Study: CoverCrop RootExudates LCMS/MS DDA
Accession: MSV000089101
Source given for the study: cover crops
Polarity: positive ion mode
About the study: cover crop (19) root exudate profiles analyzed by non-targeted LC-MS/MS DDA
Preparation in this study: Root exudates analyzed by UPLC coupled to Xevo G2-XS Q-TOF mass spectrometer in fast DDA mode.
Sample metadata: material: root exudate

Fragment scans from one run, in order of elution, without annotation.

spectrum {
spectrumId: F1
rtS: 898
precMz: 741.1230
Ion m/z	Abund [%]
176.1061	76
201.1525	89
396.0258	41
421.2420	72
487.3163	46
571.4338	100
585.4880	41
608.3799	39
645.3840	41
697.4211	43
701.4203	43
723.4553	100
}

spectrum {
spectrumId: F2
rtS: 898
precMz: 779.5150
Ion m/z	Abund [%]
74.0967	3
212.8598	3
218.9908	3
221.0837	3
239.2231	3
277.1400	3
285.0830	4
330.2324	3
411.3193	3
413.3347	5
437.1278	3
474.3037	3
523.4316	6
581.6906	4
608.1447	3
629.0814	3
663.1043	3
674.4473	5
689.5108	3
734.4759	3
755.4955	4
779.5198	100
}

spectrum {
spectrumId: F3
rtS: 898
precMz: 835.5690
Ion m/z	Abund [%]
121.1029	3
159.0682	4
313.2726	3
346.2268	3
396.2275	4
427.1458	3
496.2265	4
522.8354	4
525.3520	3
596.4119	3
603.2756	6
607.5793	5
680.4727	4
775.4981	3
779.5325	3
789.5900	4
800.7232	3
816.5646	4
817.7131	4
835.5713	100
}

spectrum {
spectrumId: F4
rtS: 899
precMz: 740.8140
Ion m/z	Abund [%]
313.0883	21
321.2374	19
341.2969	57
364.2012	21
369.9379	26
427.9955	21
520.3470	22
535.7156	32
598.2664	27
612.9497	21
614.9723	32
653.5255	21
701.0104	20
713.4284	24
737.5121	19
740.8101	100
}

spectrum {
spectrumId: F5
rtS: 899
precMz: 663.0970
Ion m/z	Abund [%]
142.9414	20
227.2008	18
287.0862	18
307.2318	24
385.0577	20
422.3055	36
488.9997	19
552.3513	88
602.8232	20
607.3721	21
607.4130	24
608.3693	21
620.9078	37
629.4230	19
635.9069	20
645.4681	49
657.8519	33
663.0936	100
}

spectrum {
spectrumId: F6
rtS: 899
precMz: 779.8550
Ion m/z	Abund [%]
236.2448	3
263.0006	3
290.1705	5
298.2430	4
327.2646	3
371.2179	4
373.9990	3
441.2733	8
498.2300	3
648.4313	3
679.5045	3
683.7902	3
709.4061	3
750.1849	4
766.4841	5
779.8550	100
}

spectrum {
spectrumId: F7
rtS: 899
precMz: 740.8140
Ion m/z	Abund [%]
117.0895	6
231.1571	6
251.1870	6
281.0478	12
282.0483	6
348.7227	6
385.2755	7
461.2843	12
475.4850	11
519.7173	6
521.1814	7
543.3846	7
598.8771	7
629.1055	14
643.3792	7
657.5959	9
658.9343	7
660.5540	8
669.9285	6
714.3433	8
740.8223	100
}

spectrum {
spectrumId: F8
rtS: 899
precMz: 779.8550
Ion m/z	Abund [%]
81.0336	4
117.0906	3
239.1732	3
329.1835	4
366.2023	5
371.2268	5
598.9728	3
602.4211	4
629.0934	8
701.3035	4
705.5773	6
716.5611	4
739.1192	4
753.2767	5
759.2956	3
775.0466	5
779.8580	100
}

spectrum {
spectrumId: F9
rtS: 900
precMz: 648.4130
Ion m/z	Abund [%]
100.1097	19
311.2318	21
341.2690	25
510.3180	22
527.9448	20
546.9366	32
583.0352	20
603.3907	27
612.5662	21
628.7435	19
629.1020	21
648.4128	100
}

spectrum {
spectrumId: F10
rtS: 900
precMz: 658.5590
Ion m/z	Abund [%]
131.0721	65
259.1263	30
269.0439	68
273.1819	33
292.1321	52
305.1943	43
320.2554	40
346.2013	43
358.2457	68
377.2028	30
399.2585	37
441.2687	37
460.2900	60
474.2752	45
514.4514	42
553.4893	42
557.8754	35
583.3687	40
615.3066	30
618.4935	100
630.4808	35
645.9695	35
}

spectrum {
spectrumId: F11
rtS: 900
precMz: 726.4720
Ion m/z	Abund [%]
139.1084	12
226.8134	9
231.1519	9
233.1782	9
256.1564	9
257.1671	8
421.2801	8
474.4060	10
514.3950	15
599.0027	14
629.0970	12
629.3364	33
629.4791	8
633.3531	11
635.3668	10
645.3768	13
663.4774	8
685.4417	73
686.4536	11
693.1734	9
724.8694	9
726.4789	100
}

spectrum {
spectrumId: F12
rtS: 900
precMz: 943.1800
Ion m/z	Abund [%]
59.0483	10
173.1160	11
186.1267	23
206.1376	17
233.1663	7
235.1671	9
245.1661	11
273.1851	31
273.1973	22
351.1763	14
368.2344	11
447.3017	16
484.0228	12
561.3334	7
563.3703	8
621.3902	8
775.4943	9
800.1741	8
806.7452	15
853.5771	9
859.4540	9
943.1727	100
}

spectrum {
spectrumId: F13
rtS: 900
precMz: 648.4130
Ion m/z	Abund [%]
107.9701	16
283.2645	19
310.1707	8
339.7261	8
381.1171	9
419.3563	12
432.2291	19
465.2881	10
490.4720	18
502.2217	8
585.4576	9
621.4239	10
628.7666	10
629.0795	13
631.6011	8
648.4222	100
}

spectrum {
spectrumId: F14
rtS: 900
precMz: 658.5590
Ion m/z	Abund [%]
89.0563	39
133.0861	100
177.1084	51
191.1242	43
197.1177	45
251.1884	47
388.2510	41
396.9126	90
419.3951	35
473.2693	39
523.4210	35
573.2897	37
600.5270	47
622.7166	37
638.4067	37
640.4365	35
}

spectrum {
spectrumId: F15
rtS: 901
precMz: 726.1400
Ion m/z	Abund [%]
117.0973	19
137.1303	8
208.0318	8
347.0559	10
367.3395	10
405.6862	9
479.1648	8
525.3567	14
526.0377	8
538.6628	8
559.3712	8
685.4541	17
686.4369	33
686.4564	13
687.2186	8
726.1415	100
}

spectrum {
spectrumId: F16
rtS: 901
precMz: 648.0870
Ion m/z	Abund [%]
59.0499	25
255.2360	22
262.1811	31
310.2068	25
324.2735	100
326.9795	26
450.3759	24
506.3753	25
562.9868	21
567.5577	22
585.0946	28
608.9553	21
617.3450	21
628.7428	28
629.4230	25
629.7433	31
631.6070	29
643.8915	28
}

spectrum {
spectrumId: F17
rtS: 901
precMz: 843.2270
Ion m/z	Abund [%]
59.0509	4
159.1384	7
247.1422	13
250.1418	4
275.2158	5
302.0184	5
381.7435	5
455.0620	5
487.0092	5
630.0911	7
664.6212	6
758.5892	4
762.1176	7
762.9742	5
769.6432	6
783.5025	6
802.9614	5
819.2064	5
843.2283	100
}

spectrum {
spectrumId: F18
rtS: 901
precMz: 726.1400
Ion m/z	Abund [%]
115.0780	3
116.0822	3
185.1272	18
193.1449	4
359.1633	12
400.9905	12
461.1489	4
471.2483	4
524.6966	4
545.4001	7
570.4246	4
616.8920	8
685.0430	5
685.4216	6
685.4466	10
685.4690	3
686.4435	3
686.4713	3
687.0530	5
689.4537	4
708.4587	5
726.1476	100
}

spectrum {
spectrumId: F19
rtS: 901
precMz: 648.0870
Ion m/z	Abund [%]
172.0785	24
211.1617	20
270.2492	65
371.3211	20
395.2965	35
413.2267	24
421.2324	20
456.3889	28
481.2166	39
481.2599	27
482.4489	45
542.3541	40
548.5589	100
567.9647	27
568.8597	26
612.5450	39
620.4497	27
628.7621	25
}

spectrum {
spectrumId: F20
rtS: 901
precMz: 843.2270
Ion m/z	Abund [%]
115.0671	4
157.1056	10
158.1015	4
193.0817	5
239.0393	4
385.2654	4
484.6963	4
628.7618	9
629.4398	4
682.6544	4
776.5162	12
782.7133	4
807.4623	4
815.8671	4
836.2770	7
839.5967	5
843.2363	100
}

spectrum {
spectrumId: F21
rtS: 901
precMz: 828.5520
Ion m/z	Abund [%]
389.2536	6
492.3353	5
503.4005	13
523.9790	8
542.3302	7
600.6934	5
629.0850	6
745.5356	6
796.3559	9
805.1090	7
811.3879	6
828.5541	100
}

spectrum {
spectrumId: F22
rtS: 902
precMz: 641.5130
Ion m/z	Abund [%]
87.0471	56
107.9701	100
302.1804	66
351.2213	62
469.3416	75
495.2570	56
495.2722	72
538.1446	81
541.5436	56
551.2601	84
553.1668	97
582.4571	91
604.5425	59
630.1328	81
632.9248	84
}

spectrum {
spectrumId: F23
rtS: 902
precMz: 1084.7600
Ion m/z	Abund [%]
552.8685	14
616.3403	25
859.2006	21
930.6578	12
992.6927	24
1084.7726	100
}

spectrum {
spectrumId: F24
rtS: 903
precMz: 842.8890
Ion m/z	Abund [%]
99.0777	23
147.0528	29
157.0963	39
467.3212	50
516.3914	32
519.2718	23
564.7051	25
612.6155	44
628.7621	26
633.5012	26
648.1191	40
649.1699	30
718.7110	26
732.3804	23
740.6400	22
741.5199	25
779.6743	21
828.2908	23
842.8781	100
842.9012	92
}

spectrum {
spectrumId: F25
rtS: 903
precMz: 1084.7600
Ion m/z	Abund [%]
147.0459	7
369.3721	7
641.4813	12
659.8109	6
703.3879	10
731.1602	6
778.1627	6
781.8667	6
809.1501	6
932.1478	6
939.2529	13
957.5880	23
1017.8045	7
1084.7532	100
}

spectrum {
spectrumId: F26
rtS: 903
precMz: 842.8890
Ion m/z	Abund [%]
244.1727	9
364.2189	15
368.2058	25
391.2885	15
402.2552	10
543.0456	14
663.1190	11
668.4537	13
671.4922	18
694.6186	11
743.5158	9
783.6665	11
842.8942	100
}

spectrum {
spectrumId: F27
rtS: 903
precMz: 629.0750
Ion m/z	Abund [%]
628.7559	57
629.0900	100
629.1512	1
629.4258	67
629.4954	1
}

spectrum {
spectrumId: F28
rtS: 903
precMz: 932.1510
Ion m/z	Abund [%]
760.0154	1
932.1437	100
}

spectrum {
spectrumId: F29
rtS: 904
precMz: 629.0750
Ion m/z	Abund [%]
628.7561	50
629.0903	100
629.4249	67
629.5490	1
}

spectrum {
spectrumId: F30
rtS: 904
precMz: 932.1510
Ion m/z	Abund [%]
676.0518	1
799.1631	1
932.1444	100
}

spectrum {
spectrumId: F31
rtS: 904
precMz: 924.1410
Ion m/z	Abund [%]
355.0652	62
369.1105	56
371.0805	38
386.2623	64
445.1131	51
510.3421	40
528.9195	40
546.9998	45
611.8806	33
694.4408	38
702.4305	36
711.8047	49
732.3360	36
754.8276	80
842.9357	33
853.5684	38
865.7095	35
879.0994	33
879.5872	100
896.2404	33
912.6174	40
}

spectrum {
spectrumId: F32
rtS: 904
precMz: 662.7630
Ion m/z	Abund [%]
109.1021	6
176.1333	3
259.1557	3
265.0442	5
286.1791	3
326.0494	3
384.2342	3
495.2786	3
504.3531	4
511.4219	5
517.9023	8
532.4500	3
551.3561	3
552.3125	3
573.0150	4
575.5813	3
577.9652	3
619.3611	4
621.4882	3
662.7723	100
}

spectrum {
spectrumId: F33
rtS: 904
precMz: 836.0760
Ion m/z	Abund [%]
113.0688	10
215.1424	3
290.1607	8
303.2384	5
310.2007	3
324.2260	5
361.1752	6
372.2206	3
503.3397	3
507.9103	11
611.5687	4
621.5809	3
746.0952	3
791.4317	3
809.2139	4
814.5587	5
836.0754	100
}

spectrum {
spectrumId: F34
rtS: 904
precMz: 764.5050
Ion m/z	Abund [%]
259.0144	64
308.2364	96
348.2943	89
357.0651	64
480.3058	89
531.3176	64
547.3774	64
570.1651	64
595.2849	75
626.9024	86
628.7734	100
720.0547	96
723.5785	68
728.4684	68
728.6186	71
747.4973	86
750.6219	86
}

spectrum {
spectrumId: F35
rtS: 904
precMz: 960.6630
Ion m/z	Abund [%]
326.1750	2
333.2091	4
516.2156	3
548.2820	3
628.4271	10
644.7744	4
782.2212	3
809.0746	3
814.5473	4
820.4617	3
914.7665	4
918.5739	4
931.6583	4
944.5996	3
960.6625	100
}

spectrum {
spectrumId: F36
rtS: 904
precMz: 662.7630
Ion m/z	Abund [%]
155.1040	34
226.0124	31
283.2453	29
364.3780	45
387.0225	38
402.2198	28
406.2717	40
414.1581	80
421.0107	94
457.4096	31
503.8144	37
527.0012	38
542.0157	77
551.3160	28
551.3458	100
559.8855	74
600.4510	42
607.3965	46
610.7204	31
646.6693	85
}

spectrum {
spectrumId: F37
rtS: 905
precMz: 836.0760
Ion m/z	Abund [%]
145.1377	9
171.1035	3
261.9727	4
357.0780	3
429.0878	5
441.3172	3
497.3750	3
527.1473	4
529.1503	4
559.2308	4
609.8948	3
640.8599	4
705.5016	4
715.6072	6
734.9666	4
744.7562	5
750.9545	4
751.6065	3
790.1603	5
801.0275	4
836.0811	100
}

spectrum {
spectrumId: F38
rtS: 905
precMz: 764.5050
Ion m/z	Abund [%]
240.7910	18
259.0905	21
260.9423	58
326.2250	34
358.0839	15
394.2155	18
410.1671	15
462.2859	15
523.9747	55
547.5175	21
576.3162	17
655.6330	20
677.3799	17
679.9515	16
701.5057	15
711.7919	17
719.4684	18
724.4165	24
743.9954	16
749.5120	17
759.4867	16
764.4951	100
}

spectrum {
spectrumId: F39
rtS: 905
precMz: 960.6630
Ion m/z	Abund [%]
154.1637	2
234.1480	3
327.1881	2
364.7265	3
369.0489	5
418.0549	5
449.8801	2
592.9625	3
600.0905	4
626.9118	2
688.9710	4
718.3155	3
730.8228	4
736.5059	6
760.4943	5
792.1525	3
796.1837	3
796.5576	3
834.8962	3
919.0449	3
932.1523	3
960.6570	100
}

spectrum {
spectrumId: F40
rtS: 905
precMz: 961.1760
Ion m/z	Abund [%]
117.0195	3
299.1207	3
505.2953	3
512.5915	3
584.2924	2
658.1754	4
704.0613	3
710.9836	3
749.9401	2
848.2682	2
961.1678	100
}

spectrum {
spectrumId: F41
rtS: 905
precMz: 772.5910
Ion m/z	Abund [%]
186.1244	64
245.0685	31
253.2312	58
273.9722	31
494.1239	33
494.4984	31
518.3389	42
602.5548	39
607.3947	28
627.3920	47
627.4108	79
637.4127	28
687.3362	100
705.4977	92
714.9930	62
731.4790	28
749.8447	33
}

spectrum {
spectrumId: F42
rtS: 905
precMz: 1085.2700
Ion m/z	Abund [%]
322.1958	59
340.0732	71
509.3994	100
560.7179	59
588.5400	44
608.1916	44
795.5301	49
823.5447	66
927.1239	66
932.1631	61
962.6887	46
1001.7112	46
1017.6260	93
1044.9369	51
}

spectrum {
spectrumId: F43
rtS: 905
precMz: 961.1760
Ion m/z	Abund [%]
117.0926	4
447.3042	4
565.4758	4
638.8946	3
647.3086	3
653.5851	6
694.9495	2
700.2778	2
730.8209	5
735.4775	3
746.1197	2
839.5807	2
857.1564	2
943.8262	3
961.1700	100
}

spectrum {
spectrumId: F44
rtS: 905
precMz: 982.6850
Ion m/z	Abund [%]
282.0573	5
360.6780	6
564.6143	7
595.4675	6
601.2340	14
659.5042	6
705.5249	7
760.1642	5
771.2570	7
815.5108	6
826.0087	5
897.5720	5
940.6186	7
982.6714	100
}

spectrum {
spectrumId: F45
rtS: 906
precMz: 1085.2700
Ion m/z	Abund [%]
433.9353	15
736.8677	11
901.1755	12
931.6374	16
947.6465	15
994.7060	11
1002.9102	17
1042.6714	12
1066.5936	15
1077.8665	16
1085.2631	100
}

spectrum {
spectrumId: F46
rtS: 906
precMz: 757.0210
Ion m/z	Abund [%]
179.1219	3
243.8156	3
287.9604	2
367.2689	3
429.0718	4
484.7695	3
537.4851	2
553.3579	2
580.9601	5
611.9581	2
672.9549	3
684.4867	3
698.5225	3
705.7271	4
717.4915	4
728.4774	3
729.5302	4
740.4243	3
745.2192	3
757.0305	100
}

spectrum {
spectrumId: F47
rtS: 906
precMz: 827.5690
Ion m/z	Abund [%]
57.0312	26
145.1258	21
165.1141	18
244.1610	21
306.2264	25
362.9041	37
461.3334	19
592.4873	26
707.4519	22
709.4033	18
725.9838	24
747.0108	27
755.4855	18
763.0007	19
765.6078	24
766.5710	18
810.2622	19
827.5614	100
}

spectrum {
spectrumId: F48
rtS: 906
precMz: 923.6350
Ion m/z	Abund [%]
74.0993	7
279.0941	6
367.2139	6
400.0451	8
534.9537	6
567.4144	7
597.4601	6
609.6523	10
648.1000	7
670.9846	7
699.9707	6
710.4801	8
726.4743	6
814.4962	10
819.5355	7
832.6571	7
842.9256	6
923.6479	100
}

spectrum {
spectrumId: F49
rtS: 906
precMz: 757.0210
Ion m/z	Abund [%]
115.0763	5
147.1121	7
255.1621	12
295.2155	4
357.2274	4
437.1890	5
503.1286	4
505.3437	11
574.4233	4
600.3398	7
629.7702	9
667.5255	5
674.8846	4
747.4524	6
757.0264	100
}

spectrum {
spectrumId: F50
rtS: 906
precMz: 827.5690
Ion m/z	Abund [%]
141.1661	50
207.1512	56
267.1913	27
429.1844	36
482.3221	28
482.8203	52
509.5444	45
557.3677	28
562.3770	31
569.3513	27
596.9036	34
611.4007	30
667.4427	27
685.5106	27
687.4205	28
699.9620	40
742.5132	52
743.5131	30
779.5361	61
780.5298	39
812.5499	36
827.5731	100
}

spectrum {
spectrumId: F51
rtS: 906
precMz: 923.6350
Ion m/z	Abund [%]
371.1172	9
379.2188	5
609.4122	7
633.8909	6
637.4162	5
646.5380	6
669.9454	8
726.4933	8
743.0458	6
793.5764	7
838.6365	6
856.6324	7
859.5281	7
896.6116	9
923.6287	100
}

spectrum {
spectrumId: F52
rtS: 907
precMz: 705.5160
Ion m/z	Abund [%]
83.0838	42
133.1096	38
142.9444	28
301.1454	36
409.2463	29
438.2821	29
462.3082	42
463.3087	26
507.3426	29
572.3462	25
574.4871	38
600.9653	72
607.4068	46
622.9531	25
660.3876	29
678.4834	100
693.3740	28
}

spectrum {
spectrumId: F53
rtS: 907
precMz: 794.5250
Ion m/z	Abund [%]
224.0314	5
269.2465	5
284.2621	5
521.3867	6
539.4174	6
541.3151	5
587.3527	5
624.8726	8
641.8421	7
712.9586	6
720.3477	5
748.1614	8
794.5293	100
}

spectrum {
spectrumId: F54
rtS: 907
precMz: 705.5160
Ion m/z	Abund [%]
81.0370	17
157.1184	12
158.0992	41
169.0356	14
177.1095	11
183.0645	10
237.0968	10
283.2603	10
315.2802	15
325.0023	11
341.1204	14
349.3103	17
370.3755	10
409.3327	11
421.1737	13
442.2906	11
478.3297	16
542.9901	10
621.4075	13
678.1275	24
689.1868	16
705.5090	100
}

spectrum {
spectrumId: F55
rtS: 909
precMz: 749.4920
Ion m/z	Abund [%]
117.0899	6
161.0210	6
192.9469	6
203.1331	7
203.1410	7
229.1495	7
255.2306	6
283.2682	9
565.9225	8
576.4239	8
635.4312	21
648.3602	7
668.9314	7
675.5237	10
709.9364	10
718.4205	15
719.4684	8
749.4977	100
}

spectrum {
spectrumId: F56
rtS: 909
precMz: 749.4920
Ion m/z	Abund [%]
124.0892	84
231.0635	62
250.0057	56
254.1418	59
283.2622	56
290.9595	100
319.8231	56
345.1561	59
368.2531	72
375.2909	66
450.2773	59
452.2701	62
463.8448	69
675.4672	66
687.3779	62
692.6157	75
694.4382	62
727.4644	66
729.9738	56
730.8121	69
}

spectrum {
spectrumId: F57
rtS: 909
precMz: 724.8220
Ion m/z	Abund [%]
115.0713	26
157.1047	26
301.6932	50
341.2666	28
364.2279	26
381.2210	25
403.8455	43
410.2620	29
445.2337	38
459.7842	25
467.3212	29
505.3223	31
554.4906	25
597.2275	25
617.3762	26
642.9600	28
653.4572	54
673.0215	36
681.4471	31
685.4328	94
685.4567	100
692.9672	38
}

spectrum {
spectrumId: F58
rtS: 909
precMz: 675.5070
Ion m/z	Abund [%]
164.9180	35
181.1656	42
317.1322	37
380.2415	72
419.2661	32
427.3414	33
438.7872	32
587.4781	35
594.9214	33
615.5434	47
647.7711	60
648.1102	100
}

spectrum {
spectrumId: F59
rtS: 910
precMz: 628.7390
Ion m/z	Abund [%]
89.0599	55
115.0706	45
261.9666	100
315.3145	85
351.2097	45
389.2454	50
416.9020	70
419.2675	58
445.6727	68
455.2940	45
460.0666	58
460.3818	50
467.3976	50
507.2432	70
619.3907	60
}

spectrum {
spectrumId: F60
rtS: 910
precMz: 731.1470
Ion m/z	Abund [%]
74.0995	1
101.0891	2
337.1991	4
342.1813	1
359.1965	3
380.2354	2
395.2265	2
429.2838	2
597.5563	1
601.4642	2
648.0861	2
651.4228	1
669.6089	2
673.5885	1
675.9084	1
685.5718	2
697.1264	2
706.7112	2
710.9444	2
711.8050	1
725.4498	1
731.1541	100
}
